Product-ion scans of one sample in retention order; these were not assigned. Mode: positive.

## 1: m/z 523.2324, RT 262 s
463.2078 18
465.1670 100
505.3477 7
506.2154 6

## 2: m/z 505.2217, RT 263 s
447.2147 87
448.1520 20
449.0982 100
458.7520 12
469.1905 14
487.2822 28
488.3367 17
496.5930 12
499.7346 10
505.2148 60

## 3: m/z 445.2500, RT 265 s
337.2819 26
341.0770 27
385.1870 60
387.1174 49
388.8670 46
399.3050 31
426.2173 38
427.3115 89
428.4379 34
429.0844 100

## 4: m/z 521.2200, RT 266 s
446.1927 22
459.2757 27
461.3055 52
463.2275 28
465.1831 77
485.2222 40
489.4601 25
502.5869 24
503.2223 100
504.2642 92

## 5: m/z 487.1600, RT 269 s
374.8208 9
426.1933 10
431.3670 24
434.3238 8
439.9493 100
468.4249 12
469.3997 14
476.3806 16
478.0816 22
482.0009 37

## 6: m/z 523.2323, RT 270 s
463.1201 10
465.2481 100
467.0760 3

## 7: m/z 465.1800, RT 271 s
331.1326 4
377.0934 3
387.1906 71
408.2130 7
409.1141 31
433.1233 100
433.7687 4

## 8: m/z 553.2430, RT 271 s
100.8534 5
175.1774 5
195.0412 9
205.7780 5
242.1180 5
341.6743 6
369.1829 16
439.1284 43
444.9360 7
495.1909 100

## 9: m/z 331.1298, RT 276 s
83.0668 10
101.1096 4
174.9679 72
181.0049 8
227.0904 7
231.0296 44
275.0464 100
313.1880 7

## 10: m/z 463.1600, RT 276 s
147.1165 2
275.0076 14
351.0391 10
405.1227 3
406.1255 17
407.1002 46
463.1628 100

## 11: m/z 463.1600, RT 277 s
405.1766 4
406.1605 14
407.0680 100

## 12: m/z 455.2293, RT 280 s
133.0853 5
215.0685 5
232.8102 5
261.1112 7
289.1076 6
315.0089 8
331.1303 100
387.1935 49
413.2006 8
448.5271 4

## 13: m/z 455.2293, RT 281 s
365.2635 4
381.2043 13
387.1349 100
395.1595 16
397.2291 11
413.1405 7
419.2172 8
427.2702 11
436.4119 6
437.2901 24

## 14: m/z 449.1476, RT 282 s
147.1166 5
260.9921 35
337.0233 56
354.1909 8
392.1448 4
393.0859 100
449.1479 43

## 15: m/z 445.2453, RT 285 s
343.2717 33
363.1451 57
370.1331 45
387.1483 50
389.2141 45
399.4145 31
401.2272 25
409.3067 52
427.2519 100
429.2086 86

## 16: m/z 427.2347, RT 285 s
185.1383 71
203.0775 28
269.2027 85
315.3120 100
334.1043 26
367.2609 51
369.3061 19
409.4102 77
410.3990 42
427.2382 62

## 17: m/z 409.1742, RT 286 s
215.2462 3
349.2438 5
351.1768 3
353.2256 2
366.3704 1
377.1720 4
390.4305 3
391.2502 13
392.2445 4
409.1725 100

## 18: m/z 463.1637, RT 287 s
189.0907 5
233.1339 3
245.0410 6
253.1213 8
274.9586 39
351.0593 20
405.1853 6
406.0809 20
407.0559 100
445.2877 5

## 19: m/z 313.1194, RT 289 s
83.0545 55
138.1384 50
139.1284 7
153.1507 9
175.0172 24
227.0597 6
257.0420 100
295.2665 5

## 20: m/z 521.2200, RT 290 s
303.1437 100
428.8508 15
448.2448 15
461.1656 19
463.2473 25
464.2901 24
465.1548 27
503.2873 19
504.2657 20
515.5613 21

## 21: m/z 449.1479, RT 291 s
147.1168 4
260.9923 31
337.0235 54
354.1908 8
393.0861 100
449.1483 41

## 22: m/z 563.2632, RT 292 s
133.0861 3
323.1761 6
333.1470 5
371.1635 4
395.0974 4
451.1623 8
488.1600 13
521.1217 34
546.1172 100
563.2625 4

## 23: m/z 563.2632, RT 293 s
333.1506 18
451.1105 18
502.9327 16
503.9880 7
505.2159 18
507.0908 88
521.1978 9
545.3231 23
546.0991 100
554.1329 10

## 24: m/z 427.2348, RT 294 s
185.1341 70
257.1022 47
267.9981 59
269.2406 61
315.2542 100
333.8749 42
334.8872 63
369.3023 36
409.1914 57
410.1736 99

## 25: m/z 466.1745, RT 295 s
104.1113 4
184.0532 28
404.6516 9
425.1513 4
448.4701 51
449.1628 100
449.7846 3

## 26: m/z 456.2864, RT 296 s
136.0431 5
156.1383 30
331.0829 4
371.1624 100
456.2900 6

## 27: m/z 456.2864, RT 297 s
156.1372 18
251.0366 32
362.9767 10
371.1224 100
389.9717 37
396.1201 21
397.1237 14
438.3159 27
439.3104 25
456.2825 26

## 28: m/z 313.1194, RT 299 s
83.0829 47
175.0276 29
227.0768 5
231.1837 5
239.1853 3
253.2152 5
257.0241 100
271.1382 3
283.0725 3
295.2126 18

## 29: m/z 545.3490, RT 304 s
478.2694 60
479.0382 23
485.1795 30
486.1027 9
487.0593 16
488.1284 73
489.1161 100
495.4196 21
527.1740 9
528.1024 12

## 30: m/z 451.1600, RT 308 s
165.0312 16
260.9927 9
331.1307 100
339.0385 13
369.1826 8
377.0916 44
387.1936 57
395.1007 95
433.1544 54
451.1625 51

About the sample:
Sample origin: Homo sapiens
MS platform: LTQ Velos ETD
Clinical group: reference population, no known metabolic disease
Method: LC-MS/MS lipidomics, positive mode
Material: cerebrospinal fluid
Project: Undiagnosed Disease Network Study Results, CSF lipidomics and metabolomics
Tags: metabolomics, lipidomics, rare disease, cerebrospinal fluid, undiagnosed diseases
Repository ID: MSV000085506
